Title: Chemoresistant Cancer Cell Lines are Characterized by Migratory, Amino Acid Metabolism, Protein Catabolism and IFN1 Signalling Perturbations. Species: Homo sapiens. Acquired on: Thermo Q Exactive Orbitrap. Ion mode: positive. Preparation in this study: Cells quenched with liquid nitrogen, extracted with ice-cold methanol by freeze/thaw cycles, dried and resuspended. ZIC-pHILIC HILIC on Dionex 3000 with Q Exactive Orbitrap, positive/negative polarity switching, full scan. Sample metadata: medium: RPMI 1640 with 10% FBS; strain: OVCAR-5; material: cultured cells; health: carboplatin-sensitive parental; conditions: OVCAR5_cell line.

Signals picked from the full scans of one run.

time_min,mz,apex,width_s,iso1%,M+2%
7.03,174.0762,3.5e7,5,7,-
7.03,128.0707,2.1e7,5,8,-
7.03,136.0614,1.9e7,5,4,-
7.03,180.0656,1.5e7,4,-,-
7.03,205.0643,6.4e6,6,-,-
7.03,360.0182,6.3e6,6,12,55
7.03,413.2878,6.1e6,4,-,-
7.03,144.0656,5.7e6,4,-,-
7.03,425.1372,5.5e6,4,-,-
7.03,471.1658,4.8e6,4,-,-
7.03,150.0584,3.7e6,4,-,-
7.05,148.0427,9.6e7,11,5,-
7.05,263.0960,6.2e6,11,19,-
7.05,114.0551,5.8e6,5,-,-
7.06,152.0499,3.8e6,10,-,-
7.09,150.0385,4.1e6,10,-,-
7.15,246.1699,1.2e8,19,13,-
7.27,456.1258,1.1e7,16,24,10
7.49,244.1542,6.3e6,16,13,-
7.52,234.9189,6.9e6,192,-,-
7.65,271.0746,4.0e6,20,-,-
7.71,170.0812,1.3e8,14,10,1
7.71,152.0707,6.5e6,14,12,-
7.78,615.4032,1.4e7,23,-,-
7.82,616.4057,5.9e6,25,28,-
7.82,637.3852,4.1e6,26,-,-
7.87,232.1543,5.1e7,20,12,2
7.87,150.0550,4.3e6,15,-,-
7.90,168.0656,1.3e7,15,-,-
8.02,144.9869,6.3e6,9,-,-
8.20,373.2332,4.8e6,66,26,-
8.25,112.0870,4.1e6,184,-,-
8.26,234.0770,7.1e6,84,-,-
8.34,220.0821,7.0e6,11,8,-
8.43,268.1040,7.9e6,14,-,-
8.44,180.0656,1.2e7,13,11,-
8.46,191.0486,1.3e7,17,7,-
8.46,176.0377,1.0e7,19,8,7
8.47,242.0999,1.1e7,37,-,-
8.53,220.1180,2.0e8,16,10,-
8.61,134.0271,9.0e7,17,4,4
8.61,222.1157,8.3e7,14,10,4
8.62,574.2252,6.6e6,10,33,14
8.67,309.1265,9.5e6,14,20,-
8.67,727.2074,6.3e6,14,51,-
8.68,353.1163,2.0e8,15,18,4
8.68,705.2250,1.3e7,10,39,19
8.68,245.0953,8.0e6,16,11,-
8.70,375.0983,1.1e7,23,-,-
8.70,258.1084,4.4e6,14,-,-
8.73,198.0874,3.4e7,15,8,-
8.82,144.9940,4.1e6,128,-,-
8.84,144.9916,4.9e6,29,-,-
8.93,370.1541,4.3e6,24,19,-
8.94,290.1233,8.6e6,16,-,-
8.96,218.1387,4.8e7,15,11,-
8.99,136.0619,6.1e6,14,10,-
9.00,132.0656,1.4e7,19,7,-
9.03,146.0812,1.1e7,15,8,-
9.08,145.9793,4.1e6,189,-,-
9.11,103.9555,2.5e7,190,-,-
9.11,171.0764,7.7e6,16,10,-
9.12,144.9822,5.1e8,284,-,-
9.12,146.9804,2.3e8,283,-,-
9.20,373.2330,3.9e7,56,22,-
9.20,194.8858,7.0e6,189,-,-
9.26,166.0725,6.0e6,15,-,-
9.31,114.0663,6.3e8,12,5,-
9.31,289.0467,4.9e7,12,8,46
9.31,227.1251,2.4e7,8,9,-
9.31,217.0145,1.6e7,15,7,44
9.31,325.1538,5.4e6,15,-,-
9.31,305.9472,4.3e6,13,-,-
9.31,307.9452,3.8e6,13,-,-
9.32,115.0635,7.0e6,12,-,-
9.34,114.0552,5.2e6,11,-,-
9.46,144.9702,4.3e6,124,-,-
9.46,145.0014,3.9e6,5,-,-
9.53,145.9854,2.3e7,195,-,-
9.53,130.1591,1.2e7,46,-,-
9.53,147.9836,1.1e7,196,-,-
9.53,141.0660,1.0e7,16,7,-
9.55,105.9537,1.2e7,206,-,-
9.58,162.0761,4.4e6,17,-,-
9.61,144.0657,4.6e6,23,-,-
9.62,121.0842,5.8e6,14,-,-
9.62,262.1647,5.3e6,15,-,-
9.62,377.1739,4.7e6,14,-,-
9.64,166.0863,2.8e8,14,10,1
9.65,176.1135,4.9e7,15,-,-
9.67,120.0809,6.2e7,15,-,-
9.67,190.0710,1.4e7,17,10,-
9.67,129.1047,9.1e6,14,-,-
9.82,236.9171,6.6e6,190,-,-
9.84,171.1129,6.9e6,288,-,-
9.84,144.9941,3.8e6,63,-,-
9.85,228.0978,7.8e6,14,12,-
9.87,121.9663,5.0e6,96,-,-
10.19,115.0867,1.4e7,12,7,-
10.19,132.0826,3.9e6,8,-,-
10.23,132.1184,5.0e6,6,-,-
10.23,132.0884,3.8e6,7,-,-
10.26,132.1019,1.0e9,18,7,-
10.26,204.1231,4.2e8,15,10,1
10.26,139.1191,9.5e7,17,-,-
10.26,92.1103,4.9e6,14,-,-
10.32,209.0920,1.8e7,18,13,-
10.32,132.0841,7.0e6,15,-,-
10.32,132.1219,4.7e6,6,-,-
10.34,261.1443,2.1e7,24,11,-
10.43,130.0500,6.2e8,17,6,1
10.43,259.0923,1.9e8,15,12,2
10.43,171.0764,1.2e7,18,9,-
10.47,281.0742,6.8e6,13,14,-
10.49,797.2440,5.2e6,11,38,11
10.50,162.0761,3.7e7,13,7,-
10.50,152.0318,1.1e7,13,-,-
10.50,141.0660,4.7e6,17,11,-
10.50,130.0398,4.1e6,17,-,-
10.59,130.0863,7.6e6,13,-,-
10.70,132.0939,5.1e6,12,-,-
10.73,343.1895,1.3e7,18,-,-
10.73,132.0915,6.0e6,20,-,-
10.73,132.1223,5.1e6,7,-,-
10.75,86.0965,5.4e7,15,7,-
10.75,118.0951,7.3e6,13,-,-
10.75,132.1124,6.8e6,15,-,-
10.75,118.0933,6.6e6,13,-,-
10.75,132.1102,5.6e6,11,-,-
10.75,120.0902,4.2e6,13,-,-
10.76,132.1180,4.5e6,14,-,-
10.76,118.0747,4.2e6,14,-,-
10.76,132.0885,4.1e6,10,-,-
10.79,118.0864,9.6e8,14,6,-
10.79,221.0346,6.0e6,18,-,-
10.79,134.1058,4.6e6,15,-,-
10.79,132.0831,4.0e6,11,-,-
10.79,119.0837,3.9e6,12,-,-
10.85,118.1002,4.8e6,15,-,-
10.85,118.0710,4.8e6,15,-,-
10.85,180.1157,4.0e6,13,-,-
10.90,121.0721,2.5e7,8,-,-
11.00,148.0605,2.3e7,14,5,-
11.00,106.0500,4.2e6,13,-,-
11.00,189.0735,3.8e6,10,-,-
11.03,119.0552,1.2e7,11,-,-
11.05,139.0504,4.3e6,15,-,-
11.09,211.9801,6.7e6,14,-,-
11.12,150.0584,3.1e8,14,5,5
11.12,133.0319,4.2e7,14,6,4
11.12,156.0721,2.8e7,14,-,-
11.12,104.0530,6.7e6,13,-,-
11.12,361.1459,6.2e6,13,20,-
11.14,253.0066,2.9e7,15,9,46
11.25,250.0510,4.1e6,55,-,-
11.26,192.1384,1.3e7,50,-,-
11.26,204.1343,4.0e6,18,-,-
11.35,234.0771,3.3e7,68,-,-
11.35,218.1282,2.7e7,17,-,-
11.35,205.0973,2.5e7,16,13,-
11.35,157.0609,9.2e6,33,-,-
11.35,188.0707,8.4e6,16,-,-
11.40,200.1047,7.9e6,18,-,-
11.44,212.0951,2.7e8,78,8,4
11.46,194.0483,9.1e6,30,7,7
11.46,224.1281,4.7e6,72,16,-
11.73,148.0968,2.6e7,14,7,-
11.79,182.0483,5.1e6,18,-,-
11.81,104.0708,1.2e7,15,5,-
11.81,129.0547,4.6e6,36,-,-
11.85,267.0585,4.2e6,14,-,-
11.87,147.0652,5.7e6,36,8,-
11.93,130.0863,6.6e6,16,10,-
12.00,191.0290,3.7e6,34,-,-
12.02,337.0870,4.0e6,34,17,-
12.11,118.0864,2.5e8,13,6,-
12.12,124.1002,4.6e7,12,-,-
12.14,212.0874,4.1e6,15,-,-
12.14,329.1740,4.0e6,13,15,-
12.15,133.0608,3.8e6,12,-,-
12.18,402.1438,1.3e7,11,19,6
12.18,170.0925,1.2e7,18,9,-
12.18,189.1235,1.1e7,12,-,-
12.29,327.1582,2.1e7,23,15,-
12.34,116.0361,6.9e6,7,-,-
12.37,116.0640,2.3e7,16,-,-
12.37,307.9516,3.7e6,20,-,-
12.38,116.1053,1.1e7,11,-,-
12.40,219.0189,1.4e7,20,-,-
12.40,368.1793,5.0e6,9,-,-
12.40,160.0344,4.3e6,11,-,-
12.41,117.0680,1.3e7,18,11,-
12.41,221.0171,6.8e6,18,-,-
12.43,116.0707,3.8e9,18,6,-
12.43,231.1339,8.5e7,12,11,1
12.43,138.0526,3.1e7,10,6,-
12.44,122.0845,5.9e7,17,-,-
12.44,253.1156,9.8e6,9,13,-
12.44,342.2384,7.5e6,16,30,-
12.44,116.7070,4.3e6,10,-,-
